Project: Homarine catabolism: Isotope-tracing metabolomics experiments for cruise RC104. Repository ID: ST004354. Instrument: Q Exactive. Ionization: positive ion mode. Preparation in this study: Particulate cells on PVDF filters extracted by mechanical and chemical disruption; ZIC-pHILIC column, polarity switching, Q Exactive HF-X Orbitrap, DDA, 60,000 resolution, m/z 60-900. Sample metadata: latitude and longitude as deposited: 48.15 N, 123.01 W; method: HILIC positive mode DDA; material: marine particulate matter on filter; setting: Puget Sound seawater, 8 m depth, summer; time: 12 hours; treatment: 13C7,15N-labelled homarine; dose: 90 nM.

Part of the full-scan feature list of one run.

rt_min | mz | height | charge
24.75 | 74.0606 | 9.7e5 | -
24.75 | 588.8703 | 6.8e4 | -
24.75 | 541.8125 | 6.3e4 | -
24.75 | 637.7819 | 6.2e4 | -
24.75 | 645.8095 | 4.7e4 | -
24.75 | 99.0556 | 4.6e4 | -
24.76 | 94.5469 | 1.2e5 | -
24.76 | 129.0897 | 6.1e4 | -
24.76 | 604.8476 | 6.0e4 | -
24.76 | 413.8665 | 5.3e4 | -
24.79 | 572.8508 | 6.3e4 | -
24.79 | 266.9288 | 5.3e4 | -
24.80 | 294.9121 | 5.0e4 | -
24.82 | 128.9439 | 5.4e5 | -
24.83 | 95.0495 | 9.9e5 | -
24.83 | 129.3329 | 2.9e5 | -
24.83 | 128.9802 | 1.7e5 | -
24.83 | 77.0392 | 7.3e4 | -
24.83 | 682.8208 | 6.1e4 | -
24.83 | 110.0715 | 4.7e4 | -
24.84 | 426.8489 | 4.6e4 | -
24.87 | 572.8058 | 7.2e4 | -
24.87 | 488.8303 | 6.8e4 | -
24.87 | 855.7651 | 5.5e4 | -
24.89 | 85.0765 | 7.2e5 | -
24.90 | 62.9824 | 2.3e7 | -
24.90 | 751.7721 | 5.7e4 | -
24.92 | 301.9857 | 2.8e5 | -
24.92 | 124.0871 | 9.2e4 | -
